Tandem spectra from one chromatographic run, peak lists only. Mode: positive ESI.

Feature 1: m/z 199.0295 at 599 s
strong (>30%): 106.9919 125.0025 158.0029
medium (5-30%): 97.0076 148.0185 176.0134
weak (<5%): 78.9972 130.0078

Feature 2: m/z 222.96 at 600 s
strong (>30%): 149.0236 222.9614
medium (5-30%): 176.9808 177.0548 178.9714 194.9913 199.9968
weak (<5%): 93.0700 95.0856 107.0859 112.9667 121.0285 121.1013 145.1013 158.9719 163.1119 166.9715 177.0909 177.1640 181.9863 194.9665

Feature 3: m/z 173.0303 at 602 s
strong (>30%): 122.0192 150.0141
medium (5-30%): 99.0032 132.0035 173.0300
weak (<5%): 80.9926 97.0076 104.0084 145.0352

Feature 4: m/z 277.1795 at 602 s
strong (>30%): 147.0443 165.0549 221.1177
medium (5-30%): 89.0599 203.1069 212.9464 230.9573 259.1694 277.1794
weak (<5%): 84.9600 93.0701 95.0858 107.0858 119.0859 121.1013 133.1014 137.0600 151.0967 199.1483 215.1436 217.1587 245.1541

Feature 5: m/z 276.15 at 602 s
strong (>30%): 224.9274 252.9222
medium (5-30%): 95.0855 100.0756 168.9910 184.9856 196.9322 229.9463 240.2697 253.0851 265.0900
weak (<5%): 91.0542 102.0991 107.0858 175.0013 211.9369 216.1486 261.1830

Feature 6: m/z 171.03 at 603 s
strong (>30%): 97.0077 120.0237 130.0080 148.0185
medium (5-30%): 78.9972
weak (<5%): 89.0710 102.0130 143.0396 166.0293

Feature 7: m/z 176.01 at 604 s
strong (>30%): 106.9921 125.0026 166.0293
medium (5-30%): 97.0077 138.0343 148.0186 158.0031 176.0136
weak (<5%): 78.9973 120.0236 130.0079

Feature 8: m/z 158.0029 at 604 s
strong (>30%): 97.0076 106.9919 125.0025
medium (5-30%): 78.9972 148.0185
weak (<5%): 120.0236 130.0078 158.0029

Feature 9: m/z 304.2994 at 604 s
strong (>30%): 91.0543 304.2997
medium (5-30%): 212.2375
weak (<5%): 286.1258

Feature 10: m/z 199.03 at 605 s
strong (>30%): 106.9919 125.0025 158.0029
medium (5-30%): 97.0076 148.0185 176.0134
weak (<5%): 78.9972 120.0236 130.0078

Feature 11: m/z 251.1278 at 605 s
strong (>30%): 149.0236 178.9713 222.9614
medium (5-30%): 177.0549 194.9661 233.1540 240.9718
weak (<5%): 81.0701 93.0700 95.0856 107.0855 109.1013 119.0858 121.1014 123.0806 159.1169 173.1326 209.9938 215.1800 219.1388 227.9255 233.1907

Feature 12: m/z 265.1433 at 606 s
strong (>30%): 101.0598 129.0547 205.1225 233.1175
medium (5-30%): 81.0702 95.0856 107.0859 109.1013 135.1170 145.1017 159.1173 163.0753 173.1328 182.8386 187.1484 205.1581 222.9616 223.9652 233.1523 241.8763 247.1691
weak (<5%): 191.1064

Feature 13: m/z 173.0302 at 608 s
strong (>30%): 122.0192 150.0141
medium (5-30%): 99.0032 132.0035 173.0301
weak (<5%): 80.9927 97.0076 104.0085 145.0352

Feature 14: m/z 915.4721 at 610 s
strong (>30%): 195.0630 281.0999 367.1377
medium (5-30%): 131.0743 234.1295 240.8178 295.1153 362.3866 381.1530 453.1739 827.5750

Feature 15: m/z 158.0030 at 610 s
strong (>30%): 97.0076 106.9919 125.0025
medium (5-30%): 78.9972 148.0185
weak (<5%): 120.0236 130.0078 158.0029

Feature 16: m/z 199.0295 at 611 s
strong (>30%): 106.9919 125.0025 158.0030
medium (5-30%): 97.0076 148.0185 176.0134
weak (<5%): 78.9972 120.0236 130.0078

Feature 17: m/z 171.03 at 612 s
strong (>30%): 97.0077 120.0237 130.0081 148.0186
medium (5-30%): 78.9973
weak (<5%): 89.0711 102.0130 143.0397 143.0857 166.0291

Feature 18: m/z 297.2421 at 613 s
strong (>30%): 81.0702 95.0857 101.0599 109.1014 111.0442 121.1012 129.0547 223.0755 279.2322
medium (5-30%): 83.0859 93.0700 97.0650 107.0858 123.1171 133.1015 135.1168 137.0958 149.1322 195.0812 233.1543 251.0701 256.3008

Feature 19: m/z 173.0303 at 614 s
strong (>30%): 122.0192 150.0142
medium (5-30%): 99.0032 132.0035 173.0301
weak (<5%): 80.9927 97.0076 104.0085 145.0353

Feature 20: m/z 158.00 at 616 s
strong (>30%): 97.0077 106.9920 125.0026
medium (5-30%): 78.9973 148.0186
weak (<5%): 120.0237 130.0079 158.0030

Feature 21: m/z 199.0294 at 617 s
strong (>30%): 106.9920 125.0025 158.0030 176.0135
medium (5-30%): 97.0077 148.0185
weak (<5%): 78.9972 130.0079 199.0296

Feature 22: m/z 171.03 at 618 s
strong (>30%): 97.0077 120.0237 130.0081 148.0187
medium (5-30%): 78.9973
weak (<5%): 89.0711 102.0132 138.0344 143.0398 166.0294

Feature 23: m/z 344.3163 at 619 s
strong (>30%): 88.0759 283.2632 344.3165
medium (5-30%): 106.0864
weak (<5%): 81.0702 83.0857 85.1013 95.0857 107.0857 109.1014 121.1013 123.1170 127.0757 135.1169 149.1328 231.2109 249.2214 277.2163 295.2261

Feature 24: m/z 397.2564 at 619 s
strong (>30%): 365.2307 397.2565
medium (5-30%): 379.3147
weak (<5%): 95.0855 109.1016 308.2956

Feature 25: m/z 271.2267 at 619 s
strong (>30%): 81.0702 83.0858 95.0857 97.1013 99.0806 109.1014 121.1013 123.1170 217.1957 271.2295
medium (5-30%): 85.0650 93.0700 111.1169 119.0857 133.1014 135.1169 137.1328 147.1171 151.1484 161.1329 225.2217 235.2057

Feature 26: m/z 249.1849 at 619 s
strong (>30%): 193.1225 249.1845
medium (5-30%): 137.0598 184.9694 189.1637
weak (<5%): 81.0700 95.0855 107.0855 119.0854 121.1010 122.0724 133.1008 147.1166 157.1015 161.0961 175.1109 189.1269 203.1791 217.1227 225.9279 231.1383 231.1741

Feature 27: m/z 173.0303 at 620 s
strong (>30%): 122.0193 150.0142
medium (5-30%): 99.0033 132.0036 173.0302
weak (<5%): 97.0077 104.0085 145.0354

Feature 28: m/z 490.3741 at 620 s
strong (>30%): 104.1071 490.3752
medium (5-30%): 132.1021
weak (<5%): 86.0966

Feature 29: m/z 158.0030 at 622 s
strong (>30%): 97.0077 106.9920 125.0026
medium (5-30%): 78.9973 148.0186
weak (<5%): 120.0237 130.0080 158.0031

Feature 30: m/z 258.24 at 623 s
strong (>30%): 230.2482 240.2325 258.2434
medium (5-30%): 212.2377
weak (<5%): 85.1001 86.1037 206.9177 226.1808 234.9139

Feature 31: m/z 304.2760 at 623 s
strong (>30%): 268.3000
medium (5-30%): 304.2756
weak (<5%): 80.0498 83.0858 91.0544 97.1014 212.2374

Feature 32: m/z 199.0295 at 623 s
strong (>30%): 106.9920 125.0026 158.0031 176.0136
medium (5-30%): 97.0077 148.0186
weak (<5%): 78.9973 130.0080 199.0297

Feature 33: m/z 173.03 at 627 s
strong (>30%): 122.0193 150.0143
medium (5-30%): 99.0033 132.0037 173.0303
weak (<5%): 80.9927 97.0077 104.0086 145.0354 149.9406

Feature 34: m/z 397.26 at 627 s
strong (>30%): 365.2307 397.2551
medium (5-30%): 159.0806 379.3130
weak (<5%): 75.0443 81.0701 93.0700 95.0855 107.0858 109.1013 111.0808 119.0857 121.1013 123.1169 131.0857 133.0655 133.1017 145.1009 159.1169 269.1532 270.1615 361.2360

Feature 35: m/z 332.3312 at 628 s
strong (>30%): 91.0543 332.3314
medium (5-30%): 240.2689

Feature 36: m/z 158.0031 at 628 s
strong (>30%): 97.0077 106.9921 125.0026
medium (5-30%): 78.9973 148.0186
weak (<5%): 120.0237 130.0081 158.0031

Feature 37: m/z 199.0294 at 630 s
strong (>30%): 106.9921 125.0027 158.0031 176.0136
medium (5-30%): 97.0078 148.0187
weak (<5%): 78.9973 130.0081

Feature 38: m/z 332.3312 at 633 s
strong (>30%): 91.0543 332.3313
medium (5-30%): 240.2689
weak (<5%): 119.0857 296.3305

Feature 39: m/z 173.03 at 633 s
strong (>30%): 122.0193 150.0143
medium (5-30%): 99.0033 132.0037 173.0303
weak (<5%): 97.0077 104.0085 145.0354 149.9406

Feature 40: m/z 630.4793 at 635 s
strong (>30%): 89.0599 133.0860
medium (5-30%): 85.1013 87.0442 117.0913 177.1122 243.2321 287.2585 613.4556
weak (<5%): 81.0704 97.1014 99.1165 105.0705 107.0703 131.0708 221.1392 264.1738 270.3142 377.3725 410.7478 447.3487 459.2810

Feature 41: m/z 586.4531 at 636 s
strong (>30%): 89.0599 133.0861
medium (5-30%): 85.1014 99.1168 177.1126 415.2549 447.3470 569.4271
weak (<5%): 87.0443 97.1012 107.0702 107.0857 117.0911 121.0652 131.0704 149.0964 155.1806 186.9667 221.1402 243.2323 276.1620 287.2589

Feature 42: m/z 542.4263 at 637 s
strong (>30%): 89.0598 133.0860
medium (5-30%): 85.1013 177.1124 243.2323 371.2279 447.3474 525.3990
weak (<5%): 83.0858 87.0442 97.1012 99.1171 107.0703 111.1168 117.0913 121.1010 131.0708 155.1796 221.1388 283.1745 287.2581 481.3732

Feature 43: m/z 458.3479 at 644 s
strong (>30%): 89.0599 121.0650 133.0862 165.0915 315.1807
medium (5-30%): 85.1015 93.0698 123.1170 135.0809 149.0968 163.1123 209.1176 247.2055 291.2322 441.3230 447.3489
weak (<5%): 95.0857 135.1172 147.0804 177.1126 227.1281 398.0519

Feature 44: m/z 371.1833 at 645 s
strong (>30%): 259.0579 371.1833
medium (5-30%): 111.0416
weak (<5%): 81.0702 95.0854 109.1014 115.0869 119.0858 121.0653 122.0683 133.1006 135.0811 135.1173 165.0914 171.0056 205.1597 227.1284 228.1314 241.1204 303.1912 339.1939 355.9859

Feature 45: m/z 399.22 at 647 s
strong (>30%): 159.0089 313.1805 399.2180
medium (5-30%): 263.1982
weak (<5%): 109.0262 158.0012 315.1565

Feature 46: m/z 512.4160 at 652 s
strong (>30%): 89.0599 133.0861
medium (5-30%): 85.1014 117.0911 177.1124 257.2477 301.2735 327.2015 495.3897
weak (<5%): 83.0858 87.0442 97.1013 99.1170 107.0703 111.1169 113.1324 169.1955 213.2215 221.1387 239.1489 283.1751 447.3471

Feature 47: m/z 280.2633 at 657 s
strong (>30%): 81.0701 83.0857 95.0856 97.1013 109.1013 121.1013 123.1169 245.2267 263.2370 280.2632
medium (5-30%): 93.0701 107.0857 114.0918 119.0855 133.1012 135.1169 137.1324 147.1169 149.1325 161.1327 163.1486 175.1486

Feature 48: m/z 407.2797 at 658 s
strong (>30%): 149.0236
medium (5-30%): 111.1169 167.0342 407.2748
weak (<5%): 95.0856 97.1012 109.1013 111.0440 115.0755 123.1168 129.1275 143.0706 161.0812 162.0847 326.2401

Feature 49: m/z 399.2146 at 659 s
strong (>30%): 287.0890 399.2150
medium (5-30%): 117.0547 139.0734
weak (<5%): 199.0728

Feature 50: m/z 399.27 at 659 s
strong (>30%): 399.2721
medium (5-30%): 287.0891
weak (<5%): 117.0547 118.0582 139.0730 199.0730 256.1269

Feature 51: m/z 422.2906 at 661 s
strong (>30%): 109.1013 127.1119 149.0236
weak (<5%): 83.0858 113.0962 167.0341

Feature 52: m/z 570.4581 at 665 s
strong (>30%): 89.0599 133.0861
medium (5-30%): 85.1014 91.9284 177.1127 371.2278 553.4298
weak (<5%): 87.0443 95.0860 97.1015 109.1006 111.1174 117.0914 123.0807 142.8868 271.2639 283.1742 301.3103 372.2174 402.3060 432.1411 447.3462

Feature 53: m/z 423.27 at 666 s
strong (>30%): 127.1119 128.1152
medium (5-30%): 278.2191 423.2652
weak (<5%): 81.0704 99.0807 109.1015 111.1168 113.0960 121.1011 149.0235 310.2456

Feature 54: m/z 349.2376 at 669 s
strong (>30%): 125.0963 163.0756 191.1067 261.1848 317.2112
medium (5-30%): 79.0546 81.0702 93.0699 97.1013 107.0857 109.1014 135.0805 135.1168 153.0910 153.1280 171.1019 175.1121 179.1436 203.1277 231.1601 289.2159 349.2406

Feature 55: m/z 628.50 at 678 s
strong (>30%): 89.0599 133.0861
medium (5-30%): 85.1013 87.0443 117.0908 177.1124 285.2784 611.4731
weak (<5%): 83.0857 97.1014 99.1167 107.0705 111.1169 130.0859 131.0703 221.1384 283.1782 329.3041 415.2552 447.3474 525.2581 628.4923

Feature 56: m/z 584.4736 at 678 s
strong (>30%): 89.0599 133.0861
medium (5-30%): 85.1014 87.0441 97.1013 117.0911 177.1125 567.4496
weak (<5%): 83.0857 99.1171 107.0703 111.1169 131.0707 221.1382 283.1756 285.2794 327.2018 329.3052 371.2283 447.3485 584.4730

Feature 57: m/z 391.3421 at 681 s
strong (>30%): 89.0599 133.0862
medium (5-30%): 85.1014 107.0706 149.0236 151.0969 177.1125 195.1227 391.3412
weak (<5%): 75.9458 83.0857 97.1013 111.1172 156.1389 167.1662 245.9956 272.1079

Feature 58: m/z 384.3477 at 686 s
strong (>30%): 321.3154 338.3419
medium (5-30%): 81.0701 83.0858 85.1013 92.0526 93.0698 95.0856 97.0649 97.1012 100.0757 107.0857 109.1013 111.0807 111.1169 114.0915 121.1014 123.1171 135.1170 149.1328 163.1482 303.3048

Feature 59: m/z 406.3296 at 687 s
strong (>30%): 283.2632 360.3245 406.3305
weak (<5%): 360.3700

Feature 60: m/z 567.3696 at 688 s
strong (>30%): 277.1777 327.1604
medium (5-30%): 567.3681
weak (<5%): 327.2000 339.4067

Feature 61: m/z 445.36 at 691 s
strong (>30%): 91.0576 167.0557 359.0295
medium (5-30%): 114.0738 149.0451 225.0440 341.0193 342.9986 429.0886
weak (<5%): 130.8351 168.1227 223.0652 281.2118 324.9865 345.6611

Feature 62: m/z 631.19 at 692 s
strong (>30%): 91.0576 223.0643 287.0075 356.0715 357.0682 358.0690
medium (5-30%): 167.0560 224.0654 225.0432 225.0623 285.0105 286.0110 288.0074 299.0617 300.0627 301.0605 355.0721 360.0298 362.0287 373.0996 374.0960 376.0796

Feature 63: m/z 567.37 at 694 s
strong (>30%): 90.9767 158.9644 226.9519 277.1772 327.1601 567.3717
weak (<5%): 362.9248 371.1610 511.1748

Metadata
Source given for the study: Pseudonitzschia
Instrument: Q-Exactive
Preparation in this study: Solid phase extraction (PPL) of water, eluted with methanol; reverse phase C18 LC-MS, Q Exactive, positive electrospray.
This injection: extract: unfiltered; setting: coastal seawater site; material: coastal seawater dissolved organic matter
Study: Pseudonitzschia Metabolomes
